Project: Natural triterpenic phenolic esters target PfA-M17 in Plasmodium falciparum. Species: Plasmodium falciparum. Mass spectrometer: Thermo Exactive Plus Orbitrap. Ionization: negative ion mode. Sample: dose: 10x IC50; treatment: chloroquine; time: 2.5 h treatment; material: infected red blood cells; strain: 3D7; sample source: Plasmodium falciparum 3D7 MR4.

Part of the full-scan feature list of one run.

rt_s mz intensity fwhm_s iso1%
777 141.055 1.6e6 14 9
777 483.182 6.3e5 6 21
777 310.198 6.1e5 19 -
778 230.175 2.4e6 10 -
778 259.209 6.2e5 27 -
780 304.175 2.1e6 67 16
780 132.029 2.5e6 2 -
780 262.128 1.4e6 24 -
780 280.130 7.9e5 39 -
780 245.157 7.1e5 43 -
780 184.097 4.0e5 59 -
781 158.118 3.9e6 3 -
781 202.107 2.9e6 22 10
781 177.076 2.5e6 3 -
781 230.175 2.4e6 3 -
781 131.034 2.1e6 13 6
781 290.213 1.1e6 24 16
781 157.050 1.1e6 15 8
781 147.065 9.3e5 20 7
781 238.084 5.0e5 19 -
782 219.086 8.0e5 18 -
782 257.038 8.9e5 5 8
782 373.059 8.3e5 4 12
782 197.017 4.3e5 6 -
783 158.009 4.2e5 5 -
784 351.078 2.3e6 4 11
785 175.039 4.9e5 5 -
786 303.191 3.9e5 7 16
786 232.154 2.3e6 8 -
788 306.065 9.1e5 6 25
788 917.216 3.9e5 5 83
788 633.123 1.1e6 9 21
788 161.045 7.0e5 7 6
789 288.216 2.1e6 5 -
789 346.124 1.3e6 5 15
789 117.055 1.6e6 21 7
790 240.159 7.5e5 7 15
791 147.029 1.2e6 7 -
792 338.065 2.2e6 6 12
792 230.175 3.8e6 5 -
792 115.003 3.2e6 2 -
792 145.086 3.0e6 7 -
792 159.065 2.6e6 19 -
792 154.086 1.1e6 75 -
794 354.059 2.8e6 5 11
795 275.020 1.6e6 5 8
795 215.016 8.3e5 6 8
795 274.024 4.2e5 5 -
796 259.128 1.8e6 6 13
796 147.029 4.2e6 2 -
797 344.242 5.0e5 14 -
798 112.985 5.5e5 10 -
799 172.097 3.2e6 6 -
799 160.024 2.1e6 3 -
799 289.220 7.4e5 10 -
799 284.222 3.8e5 33 -
799 210.149 7.8e5 32 -
799 282.206 4.9e5 46 22
799 243.214 4.4e5 20 -
800 135.011 9.1e5 5 -
800 172.097 3.3e6 23 -
800 156.102 2.3e6 53 9
801 242.211 2.8e6 21 -
801 268.190 4.8e5 67 -
801 363.033 4.1e5 5 13
801 219.086 8.5e5 23 -
802 231.178 6.9e5 26 -
803 218.138 3.6e6 23 -
803 191.087 9.3e5 5 9
803 219.122 3.7e5 50 -
803 191.095 8.4e5 10 -
804 190.053 3.8e6 5 7
804 302.196 7.2e5 37 -
804 275.168 5.4e5 40 -
804 272.222 5.4e5 17 -
807 129.019 3.2e6 8 5
807 273.094 4.4e5 10 -
807 145.050 1.5e6 6 7
807 187.097 1.2e6 7 11
808 174.040 7.2e5 6 -
808 230.138 4.1e5 75 -
809 275.087 1.8e6 5 11
810 143.070 3.9e6 7 -
810 286.164 8.3e5 25 17
810 268.131 6.1e5 30 -
810 131.071 1.3e6 16 -
810 185.081 4.7e5 16 -
811 188.055 2.0e6 5 7
811 231.061 1.6e6 5 9
811 245.076 1.0e6 5 11
811 214.144 8.0e5 28 -
811 128.017 6.6e5 6 -
811 149.008 6.4e5 5 -
811 243.122 5.9e5 11 -
811 317.195 4.2e5 24 -
812 226.144 3.6e6 5 13
812 292.175 7.4e5 28 -
812 144.102 3.9e5 32 -
814 604.067 8.6e5 6 16
814 587.027 5.3e5 7 -
814 215.091 3.7e5 7 -
815 141.016 3.4e6 12 -
815 158.081 8.4e5 13 -
815 163.024 7.9e5 6 -
815 606.071 3.7e6 6 19
815 143.034 6.5e5 6 -
816 289.164 2.3e6 26 -
817 199.006 4.7e5 5 -
817 376.134 4.2e5 6 16
818 212.128 1.0e6 14 13
818 275.149 5.1e5 143 -
819 328.248 1.1e6 8 -
819 359.290 4.9e5 11 23
819 272.149 4.7e5 16 13
820 218.138 3.9e6 8 -
820 155.070 1.1e6 16 8
820 299.269 4.1e5 9 -
820 274.165 3.8e6 44 -
820 142.086 1.2e6 24 9
820 182.117 7.5e5 17 -
820 127.076 7.5e5 22 -
820 268.227 6.2e5 7 17
821 169.047 3.2e6 3 -
821 260.149 1.7e6 28 13
821 288.180 1.3e6 69 -
821 256.190 1.2e6 16 15
821 172.133 1.2e6 16 10
821 299.232 8.6e5 26 17
821 228.159 8.3e5 182 -
821 232.045 6.8e5 5 9
821 186.112 5.3e5 31 -
821 125.060 3.8e5 21 -
822 149.008 1.6e6 5 5
822 136.076 1.5e6 6 8
822 196.937 1.4e6 7 -
822 161.045 8.9e5 6 8
822 402.009 4.7e5 5 -
823 548.864 8.7e5 18 -
823 351.922 3.1e6 2 -
823 275.016 3.1e6 3 -
823 163.024 1.6e6 5 5
823 145.050 1.3e6 11 10
824 174.951 3.9e6 5 -
824 127.585 2.2e6 4 -
825 275.016 3.1e6 3 10
825 174.892 1.3e6 7 -
825 161.081 1.3e6 3 -
825 189.076 9.9e5 9 -
825 450.979 8.7e5 5 -
825 357.908 5.2e5 9 -
826 143.070 1.3e6 2 -
826 138.970 9.5e5 2 -
826 625.854 5.0e5 5 -
826 615.365 4.3e5 6 -
826 145.050 1.3e6 5 -
826 214.967 4.1e5 11 -
827 200.952 1.6e6 13 -
827 739.389 1.1e6 8 -
827 174.626 7.4e5 5 -
827 651.408 7.0e5 9 17
827 943.382 6.4e5 6 18
827 614.863 4.0e6 7 8
827 127.585 2.3e6 7 -
827 358.904 1.8e6 9 -
827 827.371 1.4e6 8 21
827 966.789 1.2e6 6 19
827 915.352 1.0e6 6 15
827 791.328 8.5e5 5 98
827 160.024 8.4e5 4 -
827 534.867 7.8e5 9 -
828 184.984 1.7e6 2 -
828 138.970 1.0e6 5 -
828 703.346 8.5e5 6 16
828 855.401 6.4e5 6 24
828 115.003 5.0e5 6 -
828 199.956 4.2e5 9 -
828 350.907 2.6e6 9 -
828 143.070 2.0e6 5 -
828 175.019 1.2e6 7 -
828 174.893 9.6e5 5 -
828 175.208 4.3e5 5 -
829 174.931 7.6e5 7 -
830 350.933 6.5e5 9 -
830 129.055 6.3e5 16 -
830 174.970 5.5e5 9 -
830 174.947 4.3e5 7 -
830 174.973 7.9e5 7 -
830 174.989 4.8e5 2 -
830 174.944 4.7e5 2 -
830 174.925 4.2e5 4 -
831 143.070 1.6e6 11 -
831 536.911 9.6e5 6 -
831 174.933 6.1e5 6 -
831 127.076 3.8e5 4 -
832 370.976 1.1e6 4 -
832 191.019 7.2e5 5 -
832 159.065 1.8e6 3 -
832 156.102 5.2e5 5 -
834 131.071 2.7e6 4 -
834 136.076 8.8e5 13 -
834 202.035 4.3e5 5 -
834 204.998 4.2e5 5 -
834 174.960 2.6e6 2 -
834 159.065 2.2e6 6 -
834 161.081 9.3e5 12 9
834 174.939 7.7e5 3 -
834 274.980 6.6e5 4 -
834 147.029 5.8e5 7 -
835 158.118 3.1e6 2 -
835 350.910 7.4e5 8 -
835 282.951 1.3e6 5 -
835 155.071 1.3e6 3 -
835 528.265 1.1e6 6 28
835 704.228 4.4e5 6 29
836 194.926 2.5e6 2 -
836 264.950 4.4e5 6 -
836 131.071 3.4e6 3 -
837 111.081 5.0e5 2 -
838 232.154 3.5e6 7 -
838 402.993 1.2e6 6 10
838 115.039 7.0e5 10 -
838 140.966 5.7e5 6 -
839 448.886 4.2e6 6 2
839 196.922 9.6e5 5 -
839 232.045 8.6e5 5 9
839 624.849 6.9e5 6 -
839 174.012 3.4e6 3 -
839 270.975 2.4e6 3 9
839 145.086 8.4e5 4 -
840 191.019 1.7e6 2 -
840 141.055 1.2e6 3 -
840 227.175 8.2e5 13 -
841 338.987 3.5e6 7 8
841 174.084 3.0e6 3 -
841 111.008 1.9e6 6 6
841 154.998 1.4e6 7 6
841 514.950 1.2e6 6 10
841 205.034 1.0e6 8 -
841 168.990 7.6e5 5 -
841 173.012 6.7e5 4 -
841 348.971 5.8e5 7 12
841 173.012 5.4e5 6 -
841 347.024 3.8e5 4 16
842 742.064 1.4e6 6 24
842 191.019 4.1e6 2 -
842 145.086 1.9e6 3 -
842 174.972 5.0e5 5 -
842 918.027 4.9e5 5 20
843 141.055 1.8e6 5 10
843 218.138 3.5e6 48 -
843 203.055 6.9e5 6 -
843 368.997 6.6e5 5 10
844 347.169 9.4e5 6 16
844 202.107 7.1e5 10 11
845 260.149 1.5e6 57 -
845 374.877 8.2e5 10 -
846 200.952 7.3e5 26 -
846 406.242 4.8e5 7 -
846 173.085 4.1e5 4 -
846 174.939 5.3e5 7 -
847 302.232 4.0e6 10 17
848 200.128 9.4e5 17 10
848 217.107 6.7e5 62 -
848 320.976 6.9e5 5 -
848 174.893 4.2e5 13 -
850 366.982 1.0e6 7 -
850 244.190 5.2e5 60 -
850 174.972 4.5e5 3 -
850 129.091 3.9e5 8 -
851 275.016 4.6e5 6 -
851 217.015 4.0e5 12 -
851 268.227 5.8e5 7 21
852 304.175 2.5e6 5 -
852 233.102 2.3e6 23 -
852 284.258 1.1e6 10 20
853 372.310 4.9e5 10 26
854 230.175 9.2e5 62 15
854 305.178 4.3e5 14 -
855 276.987 2.0e6 6 6
855 272.222 8.7e5 11 19
855 176.935 6.4e5 6 -
855 114.092 4.5e5 46 -
855 219.086 4.1e5 38 -
855 161.081 3.2e6 8 7
856 166.974 1.9e6 5 4
856 474.031 9.3e5 6 12
856 342.937 6.8e5 5 -
856 129.019 4.0e5 7 -
857 268.190 8.2e5 12 -
857 287.241 6.6e5 11 8
857 145.013 4.2e5 6 -
858 143.071 1.6e6 11 -
858 601.983 1.3e6 6 11
858 200.164 4.7e5 67 -
859 286.237 4.0e6 9 -
859 171.065 2.2e6 11 -
860 288.180 4.2e6 7 -
860 338.987 8.5e5 7 7
860 174.960 8.1e5 2 -
861 203.091 5.9e5 16 -
862 146.089 3.7e6 8 4
862 143.034 3.6e6 2 -
862 157.086 3.5e6 7 9
862 182.987 2.2e6 4 -
862 205.034 1.2e6 6 10
862 212.128 8.8e5 23 12
862 378.248 6.7e5 8 19
863 261.133 4.1e5 59 -
867 174.959 6.9e5 10 -
867 331.175 4.4e5 6 -
867 314.196 4.0e5 7 19
867 388.232 1.7e6 6 20
867 384.237 7.3e5 6 23
867 339.065 7.3e5 6 15
867 163.039 5.5e5 6 -
867 329.159 4.6e5 6 18
868 217.088 5.0e5 7 -
868 174.113 4.5e5 61 -
868 155.073 1.2e6 4 11
868 174.959 9.2e5 15 -
869 174.952 8.9e5 9 -
869 158.081 8.7e5 7 -
870 211.096 5.4e5 9 14
870 369.274 4.3e5 25 27
871 243.008 6.5e5 24 -
871 305.043 1.2e6 6 -
871 202.144 4.0e5 34 -
872 208.133 1.9e6 4 -
873 292.175 1.4e6 21 14
873 268.131 1.2e6 20 13
873 112.985 6.3e5 24 -
874 345.238 2.4e6 10 19
874 157.050 5.5e5 7 -
874 251.175 4.5e5 7 -
875 285.217 1.4e6 10 16
875 158.118 3.8e6 25 -
875 172.097 3.3e6 6 -
875 233.102 2.6e6 46 -
875 256.227 5.8e5 11 15
875 154.087 4.9e5 25 -
875 219.086 4.7e5 28 -
875 284.149 4.5e5 8 13
876 232.118 6.3e5 68 -
876 270.128 3.8e5 25 -
877 208.133 3.6e6 9 13
877 129.055 2.6e6 7 6
877 127.076 2.1e6 48 8
878 228.123 4.1e5 14 -
878 244.154 2.3e6 41 -
878 268.190 1.2e6 9 17
878 174.952 7.0e5 13 -
878 300.180 6.2e5 26 -
878 184.133 6.0e5 20 11
879 217.070 1.7e6 2 -
879 243.170 7.4e5 17 -
879 216.123 4.5e5 18 -
879 269.258 7.7e5 16 -
879 302.159 6.4e5 13 20
879 280.131 5.7e5 20 -
880 341.315 5.9e5 13 22
880 258.206 5.8e5 17 16
881 329.279 1.2e6 34 19
882 175.096 2.6e6 14 -
882 196.975 7.2e5 5 -
882 289.212 4.4e5 64 -
883 237.159 4.3e5 9 -
884 214.180 4.2e6 16 -
884 229.143 6.3e5 43 -
885 422.085 1.1e6 5 16
885 345.274 5.4e5 24 22
885 205.070 4.1e5 6 -
885 187.060 9.1e5 5 9
885 275.149 5.1e5 77 -
886 242.138 7.2e5 44 15
886 170.118 1.6e6 53 -
887 210.149 9.0e5 18 13
887 285.180 3.8e5 18 -
888 169.047 7.3e5 47 -
889 160.105 3.5e6 2 -
889 178.123 5.2e5 16 -
889 213.160 4.6e5 27 -
890 230.138 1.6e6 6 9
890 198.112 1.4e6 29 -
890 284.222 9.7e5 19 -
890 174.952 5.9e5 27 -
890 196.133 3.9e5 16 -
890 286.237 4.1e6 7 17
890 187.096 3.0e6 10 -
890 143.107 6.6e5 9 -
890 180.102 4.4e5 25 -
891 159.087 3.8e5 3 -
892 143.071 2.8e6 10 8
892 174.952 5.7e5 6 -
892 174.959 5.1e5 16 -
892 225.160 5.0e5 11 16
892 332.206 4.1e5 32 -
893 305.043 3.1e6 6 12
893 174.959 5.1e5 13 -
893 404.263 4.0e5 9 -
893 333.190 7.3e5 7 18
